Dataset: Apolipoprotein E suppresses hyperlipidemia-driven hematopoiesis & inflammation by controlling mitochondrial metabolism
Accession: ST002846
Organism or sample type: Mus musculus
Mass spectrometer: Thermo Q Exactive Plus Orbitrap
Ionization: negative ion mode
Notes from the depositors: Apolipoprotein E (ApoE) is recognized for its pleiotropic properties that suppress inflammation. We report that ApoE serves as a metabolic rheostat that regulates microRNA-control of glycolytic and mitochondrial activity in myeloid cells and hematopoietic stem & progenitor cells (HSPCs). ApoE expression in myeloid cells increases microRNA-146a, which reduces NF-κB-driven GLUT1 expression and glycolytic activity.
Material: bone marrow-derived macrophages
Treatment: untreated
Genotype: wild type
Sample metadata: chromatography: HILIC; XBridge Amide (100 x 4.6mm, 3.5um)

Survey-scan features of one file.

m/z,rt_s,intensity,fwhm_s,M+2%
83.0255,721,6.7e5,61,-
92.9281,721,3.7e5,34,-
119.9471,721,2.5e5,32,-
397.0320,721,1.1e5,27,-
211.0338,721,9.5e4,12,-
294.0834,721,9.0e4,20,-
312.9921,721,8.3e4,22,-
155.0084,721,7.0e4,19,-
429.0593,721,6.9e4,8,-
413.0534,721,6.3e4,24,-
146.9833,721,4.9e4,8,-
140.9587,722,2.0e5,12,-
171.0413,722,2.0e5,12,-
158.9119,722,1.4e5,36,-
189.0520,722,1.4e5,19,-
310.9951,722,8.6e4,20,-
154.9953,722,8.1e4,39,-
316.1159,722,7.7e4,15,-
399.0291,722,7.5e4,27,-
184.0384,722,4.4e4,43,-
141.3657,724,7.9e5,29,-
120.0384,724,4.7e5,79,-
140.9729,724,2.8e5,10,-
190.9706,724,2.0e5,44,-
128.0102,724,9.5e4,58,-
135.9456,724,4.5e4,29,-
80.9172,724,4.4e4,30,-
140.6710,726,6.5e5,15,-
242.0344,726,5.6e4,36,-
89.0281,726,5.2e4,10,-
192.9676,728,1.5e5,46,-
227.0596,728,9.8e4,20,-
259.0411,728,7.0e4,50,-
175.0014,729,9.2e5,43,-
744.1092,729,2.6e5,12,-
371.1054,729,1.4e5,29,-
398.1053,729,1.2e5,36,-
174.0040,729,1.1e5,34,-
89.0277,729,6.7e4,29,-
141.1339,729,5.7e4,19,-
760.0865,729,5.5e4,9,-
176.0010,729,4.5e4,33,-
405.0325,731,1.3e5,14,-
154.9957,731,8.2e4,26,-
313.0520,731,4.4e4,38,-
130.9574,733,5.9e5,31,-
540.0542,733,2.2e5,10,-
141.0379,733,9.8e4,9,-
119.0307,733,9.5e4,110,-
158.9945,733,6.5e4,36,-
274.1046,733,5.9e4,9,-
119.3060,733,5.6e4,14,-
310.9569,733,4.9e4,31,-
157.9973,733,4.4e4,17,-
628.0598,734,5.0e5,9,-
141.0636,734,1.8e5,16,-
645.0824,734,1.0e5,9,-
327.0679,734,6.8e4,38,-
342.0788,734,6.2e4,31,-
88.8507,734,5.6e4,24,-
175.9535,734,5.2e4,26,-
345.0111,734,5.0e4,16,-
302.5339,736,5.8e5,10,-
198.9906,736,1.5e5,36,-
710.0642,736,9.1e4,12,-
300.0679,736,8.2e4,44,-
427.0146,736,6.6e4,12,-
644.0340,736,5.9e4,9,-
373.1023,736,4.8e4,56,-
141.8010,736,4.6e4,17,-
140.8445,738,1.4e5,21,-
281.0016,738,1.1e5,44,-
167.8778,738,7.0e4,62,-
89.1122,738,4.7e4,19,-
82.0414,738,4.6e4,65,-
269.0891,738,4.5e4,9,-
140.8420,740,2.8e5,10,-
344.0064,740,1.0e5,12,-
347.0404,740,9.8e4,16,-
119.0316,740,8.2e4,35,-
154.9966,740,7.8e4,24,-
169.8777,740,6.1e4,60,-
304.0265,740,4.8e4,50,-
156.0667,740,4.4e4,63,-
141.1914,741,4.0e5,24,-
141.0322,741,6.0e4,36,-
236.9530,745,2.0e5,16,-
114.9364,745,1.5e5,27,-
125.9004,745,1.4e5,33,-
119.9470,745,1.4e5,14,-
158.9118,745,1.2e5,36,-
481.1075,745,1.0e5,9,-
254.9747,745,8.6e4,28,-
243.0461,745,8.3e4,55,-
176.9975,745,6.7e4,33,-
314.9287,745,5.5e4,56,-
399.0289,745,5.1e4,10,-
370.8696,745,4.4e4,55,-
114.9205,745,4.2e4,23,-
277.0074,747,8.4e5,46,-
279.0045,747,5.3e5,46,-
96.9600,747,5.2e5,5,-
140.6688,747,3.6e5,14,-
178.9729,747,2.0e5,17,-
319.0084,747,1.7e5,38,-
89.1992,747,7.3e4,46,-
371.0065,747,6.8e4,39,-
321.0056,747,6.5e4,12,-
268.9479,747,5.9e4,21,-
147.0122,747,4.7e4,28,-
252.9787,748,6.2e5,29,-
132.9530,748,4.0e5,24,-
275.0361,748,2.7e5,29,-
328.9595,748,2.2e5,23,-
212.9274,748,1.9e5,23,-
140.9581,748,1.7e5,10,-
547.1210,748,1.6e5,9,-
140.9733,748,1.6e5,14,-
98.9719,748,1.4e5,55,-
251.9808,748,1.2e5,29,-
141.0368,748,1.2e5,24,-
176.9495,748,1.1e5,28,-
310.9025,748,9.8e4,41,-
201.0519,748,9.5e4,9,-
330.9561,748,9.3e4,23,-
277.0330,748,8.8e4,34,-
174.0079,748,8.3e4,31,-
273.0567,748,8.1e4,34,-
219.0623,748,7.6e4,12,-
234.9214,748,7.1e4,38,-
155.4035,748,6.0e4,41,-
290.9052,748,5.9e4,9,-
253.9780,748,5.1e4,31,-
329.0646,748,4.4e4,26,-
334.1261,750,3.3e5,10,-
134.9503,750,2.0e5,28,-
354.9851,750,6.5e4,33,-
278.0005,750,5.0e4,31,-
130.9575,752,9.7e5,10,-
209.9344,752,4.6e5,7,-
333.0598,752,4.4e5,9,-
141.3661,752,3.8e5,7,-
635.1254,752,3.0e5,10,-
118.9988,754,8.5e5,14,-
233.0305,754,7.8e5,14,-
259.0462,754,6.1e5,12,-
115.0038,754,5.5e5,20,-
187.0251,754,5.1e5,12,-
273.0382,754,4.8e5,12,-
201.0408,754,3.6e5,5,-
112.0405,754,3.5e5,7,-
177.0407,754,3.3e5,7,-
261.0617,754,3.2e5,17,-
235.0462,754,3.1e5,14,-
217.0719,754,2.8e5,7,-
195.9060,754,2.8e5,7,-
191.0564,754,2.7e5,10,-
190.0182,754,2.6e5,5,-
277.0568,754,2.6e5,15,-
97.1582,754,2.5e5,14,-
193.0356,754,2.2e5,5,-
175.0614,754,2.0e5,7,-
291.0726,754,2.0e5,7,-
273.0618,754,1.9e5,12,-
145.0144,754,1.9e5,9,-
158.9393,754,1.8e5,57,-
275.0774,754,1.8e5,5,-
245.0668,754,1.4e5,17,-
263.0773,754,1.4e5,5,-
125.9003,754,1.2e5,19,-
215.0563,754,1.2e5,15,-
125.0246,754,1.2e5,15,-
308.0992,754,1.1e5,21,-
247.0825,754,1.1e5,17,-
229.0356,754,1.1e5,5,-
133.3334,754,9.5e4,19,-
207.0513,754,9.2e4,12,-
135.9454,754,8.7e4,22,-
298.9225,754,8.1e4,15,-
196.9026,754,7.8e4,5,-
205.0718,754,7.4e4,20,-
300.0495,754,6.7e4,26,-
155.4032,754,6.4e4,14,-
270.9255,755,9.1e5,9,-
217.0355,755,8.7e5,15,-
200.9454,755,8.4e5,14,-
247.0462,755,8.0e5,17,-
176.9338,755,6.7e5,9,-
245.0305,755,5.3e5,14,-
135.8949,755,4.1e5,14,-
143.0716,755,2.2e5,14,-
282.9486,755,2.1e5,12,-
132.9004,755,1.9e5,14,-
96.9645,755,1.6e5,9,-
137.8921,755,1.4e5,15,-
272.9217,755,1.2e5,9,-
276.8476,755,1.1e5,9,-
96.9337,755,1.0e5,12,-
154.9955,755,9.5e4,40,-
226.9872,755,6.6e4,9,-
